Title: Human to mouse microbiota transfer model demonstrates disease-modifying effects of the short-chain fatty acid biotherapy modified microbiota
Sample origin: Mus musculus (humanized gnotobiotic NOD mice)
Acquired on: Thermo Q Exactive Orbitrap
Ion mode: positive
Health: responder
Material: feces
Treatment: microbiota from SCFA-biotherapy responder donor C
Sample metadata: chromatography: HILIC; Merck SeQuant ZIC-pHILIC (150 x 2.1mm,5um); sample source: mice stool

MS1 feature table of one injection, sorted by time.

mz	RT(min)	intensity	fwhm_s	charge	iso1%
344.1940	12.91	1.5e6	20	-	-
281.6353	12.91	1.4e6	20	-	-
475.3263	12.93	3.3e6	205	-	-
174.0877	12.93	2.8e6	14	-	-
188.1036	12.93	2.6e6	25	-	-
256.1181	12.93	2.0e6	15	-	-
346.1116	12.93	1.1e6	28	-	-
476.2359	12.93	1.0e6	30	-	-
439.1877	12.94	1.6e6	32	-	-
205.0908	12.94	1.0e6	59	-	-
192.0872	12.96	4.7e6	62	-	-
350.0965	12.96	2.0e6	17	-	-
319.1626	12.96	1.4e6	20	-	-
162.0986	12.96	1.2e6	12	-	-
237.0976	12.96	9.6e5	15	-	-
269.1133	12.97	3.1e6	19	-	-
218.1393	12.97	1.3e6	25	-	-
564.2135	12.99	1.4e6	18	-	-
208.1814	12.99	1.2e6	63	-	-
182.0565	12.99	1.0e6	18	-	-
400.2179	12.99	9.5e5	16	-	-
345.0463	13.00	3.5e6	15	-	-
203.1033	13.00	2.7e6	22	-	-
260.0883	13.00	2.5e6	15	-	-
275.1369	13.00	1.9e6	22	-	-
324.1303	13.00	1.6e6	75	-	-
226.0459	13.00	1.4e6	14	-	-
297.1196	13.00	1.3e6	46	-	-
119.0494	13.00	1.1e6	17	-	-
367.0281	13.00	1.1e6	13	-	-
382.1699	13.00	9.2e5	21	-	-
161.0926	13.02	2.0e6	18	-	-
332.1945	13.02	1.7e6	16	-	-
330.1485	13.02	1.6e6	18	-	-
494.1982	13.02	1.4e6	13	-	-
232.1493	13.02	1.2e6	17	-	-
285.1274	13.02	1.1e6	22	-	-
282.0702	13.02	1.1e6	18	-	-
147.0444	13.02	1.1e6	16	-	-
569.1695	13.03	2.7e6	17	1	27
123.0444	13.03	2.0e6	15	-	-
288.1074	13.05	2.5e6	38	-	-
204.0641	13.05	1.5e6	15	-	-
302.0867	13.05	1.1e6	51	-	-
207.0770	13.05	1.0e6	18	-	-
254.1238	13.05	9.5e5	32	-	-
260.1129	13.06	3.9e6	16	-	-
330.1162	13.06	2.5e6	25	-	-
202.1082	13.06	1.5e6	37	-	-
248.0275	13.06	1.0e6	17	-	-
192.1091	13.08	4.0e6	16	-	-
308.1353	13.11	3.8e6	35	-	-
347.1247	13.11	2.3e6	31	-	-
282.1199	13.11	1.5e6	38	-	-
144.1023	13.11	1.3e6	12	-	-
220.0822	13.12	4.4e6	16	-	-
247.1293	13.12	4.3e6	56	-	-
231.0980	13.12	1.9e6	74	-	-
147.0768	13.12	1.1e6	24	-	-
173.0426	13.12	1.1e6	41	-	-
298.1022	13.14	1.3e6	26	-	-
188.0924	13.14	1.3e6	40	-	-
336.0920	13.14	1.2e6	16	-	-
204.0982	13.14	1.2e6	36	-	-
281.1502	13.15	5.0e6	15	-	-
198.0766	13.15	2.3e6	36	-	-
225.0376	13.15	2.0e6	16	-	-
260.1496	13.15	1.7e6	15	-	-
345.1788	13.15	1.2e6	17	-	-
314.1093	13.17	4.0e6	18	-	-
172.0673	13.17	1.7e6	16	-	-
418.1973	13.17	1.0e6	42	-	-
216.0874	13.18	3.3e6	51	-	-
390.1072	13.18	2.1e6	18	-	-
188.0359	13.20	1.9e6	19	-	-
180.0775	13.22	1.0e6	15	-	-
701.2110	13.23	1.7e6	17	-	-
413.0731	13.23	9.9e5	20	-	-
246.0614	13.23	9.8e5	14	-	-
201.0877	13.25	2.8e6	37	-	-
274.1887	13.25	1.8e6	19	-	-
239.1508	13.25	1.8e6	15	-	-
408.1183	13.25	1.7e6	20	-	-
197.0907	13.25	1.4e6	20	-	-
244.1184	13.25	1.2e6	20	-	-
340.1873	13.25	1.2e6	17	-	-
313.1156	13.25	1.1e6	19	-	-
259.1404	13.25	1.1e6	21	-	-
190.1192	13.26	4.3e6	15	-	-
286.1763	13.26	2.0e6	17	-	-
696.2550	13.26	1.2e6	18	-	-
187.0720	13.26	9.8e5	48	-	-
287.1240	13.28	3.6e6	47	-	-
290.1506	13.29	1.3e6	14	-	-
316.0856	13.29	1.1e6	19	-	-
595.1668	13.29	9.3e5	23	-	-
267.1346	13.31	3.0e6	20	-	-
194.1031	13.32	2.4e6	25	-	-
301.1029	13.32	2.0e6	25	-	-
227.0645	13.32	1.1e6	16	-	-
256.0934	13.34	2.3e6	21	-	-
246.1818	13.34	1.7e6	17	-	-
374.2394	13.35	1.7e6	18	-	-
253.1553	13.35	1.5e6	22	-	-
287.0998	13.35	1.5e6	19	-	-
332.0957	13.37	4.9e6	23	-	-
292.1034	13.37	2.1e6	25	-	-
335.1351	13.37	1.9e6	29	-	-
380.1820	13.37	1.6e6	28	-	-
351.1289	13.37	1.4e6	24	-	-
329.1469	13.37	1.4e6	22	-	-
281.1117	13.37	1.2e6	48	-	-
246.1344	13.38	1.3e6	17	-	-
296.1353	13.38	1.3e6	68	-	-
292.1542	13.38	9.6e5	39	-	-
319.1510	13.40	2.6e6	20	-	-
233.0639	13.40	1.5e6	23	-	-
401.1673	13.40	1.0e6	18	-	-
258.0974	13.41	2.2e6	67	-	-
402.1510	13.41	2.1e6	28	-	-
338.1415	13.41	1.4e6	19	-	-
833.2532	13.41	9.8e5	13	-	-
314.1466	13.43	1.9e6	16	-	-
294.1449	13.43	1.7e6	13	-	-
211.6061	13.43	1.6e6	11	-	-
324.1872	13.45	1.4e6	25	-	-
401.2043	13.45	1.2e6	17	-	-
828.2991	13.45	1.1e6	12	-	-
399.2612	13.45	1.1e6	14	-	-
240.1236	13.46	1.2e6	16	-	-
332.1335	13.48	1.3e6	34	-	-
436.2409	13.49	1.5e6	17	-	-
366.0646	13.51	1.3e6	20	-	-
143.0819	13.51	1.2e6	16	-	-
358.1614	13.51	1.1e6	16	-	-
228.0984	13.52	4.5e6	16	1	12
441.2358	13.52	1.4e6	18	-	-
442.1437	13.52	1.2e6	25	-	-
314.1715	13.52	1.1e6	17	-	-
202.1193	13.52	1.1e6	18	-	-
211.0586	13.52	9.8e5	23	-	-
189.1241	13.54	3.2e6	20	-	-
272.1610	13.55	1.8e6	13	-	-
307.0998	13.55	1.5e6	30	-	-
351.1576	13.55	1.3e6	17	-	-
325.1014	13.55	9.4e5	24	-	-
325.1758	13.57	2.9e6	14	-	-
308.1197	13.57	2.1e6	14	-	-
353.1457	13.57	1.1e6	25	-	-
325.1387	13.57	1.1e6	20	-	-
296.1609	13.58	3.4e6	16	-	-
346.1976	13.58	1.5e6	18	-	-
364.1991	13.60	3.3e6	17	-	-
275.1607	13.60	2.1e6	28	-	-
397.2451	13.60	1.4e6	27	-	-
326.1314	13.60	1.0e6	29	-	-
330.1318	13.60	9.7e5	17	-	-
344.1555	13.60	9.4e5	32	-	-
239.1396	13.61	5.0e6	16	1	13
254.0777	13.61	4.2e6	31	1	17
442.2705	13.61	2.4e6	46	1	28
303.1549	13.61	1.1e6	18	-	-
407.1665	13.61	1.0e6	34	-	-
231.1346	13.63	1.9e6	12	-	-
341.1840	13.63	1.9e6	28	-	-
300.1072	13.63	9.6e5	28	-	-
343.1693	13.64	2.2e6	19	-	-
248.1245	13.66	2.5e6	17	-	-
95.0602	13.67	1.7e6	20	-	-
360.1657	13.67	1.4e6	28	-	-
243.1456	13.69	2.6e6	24	-	-
360.0706	13.69	1.6e6	22	-	-
168.0622	13.69	1.5e6	17	-	-
326.1714	13.69	1.4e6	18	-	-
168.0889	13.69	1.1e6	19	-	-
335.1609	13.69	1.0e6	16	-	-
252.1448	13.69	9.3e5	14	-	-
384.2130	13.70	1.6e6	19	-	-
212.0414	13.70	1.6e6	20	-	-
162.6000	13.70	1.0e6	12	-	-
150.0765	13.72	2.0e6	19	-	-
145.1087	13.72	1.7e6	50	-	-
112.0395	13.72	1.7e6	28	-	-
240.0984	13.72	1.7e6	33	-	-
141.0379	13.72	1.2e6	29	-	-
458.1886	13.72	1.1e6	27	-	-
145.0975	13.72	1.0e6	19	-	-
264.0719	13.74	3.8e6	21	-	-
169.0742	13.74	1.9e6	18	-	-
369.1657	13.74	9.8e5	15	-	-
214.0716	13.75	5.1e6	30	1	8
286.0538	13.75	4.0e6	20	1	13
164.0923	13.75	3.9e6	21	-	-
184.0722	13.75	1.7e6	23	-	-
288.1212	13.75	1.6e6	18	-	-
210.0403	13.75	1.5e6	16	-	-
138.0553	13.75	1.5e6	18	-	-
294.1817	13.75	1.3e6	11	-	-
378.1761	13.75	1.2e6	22	-	-
274.1043	13.77	3.3e6	49	-	-
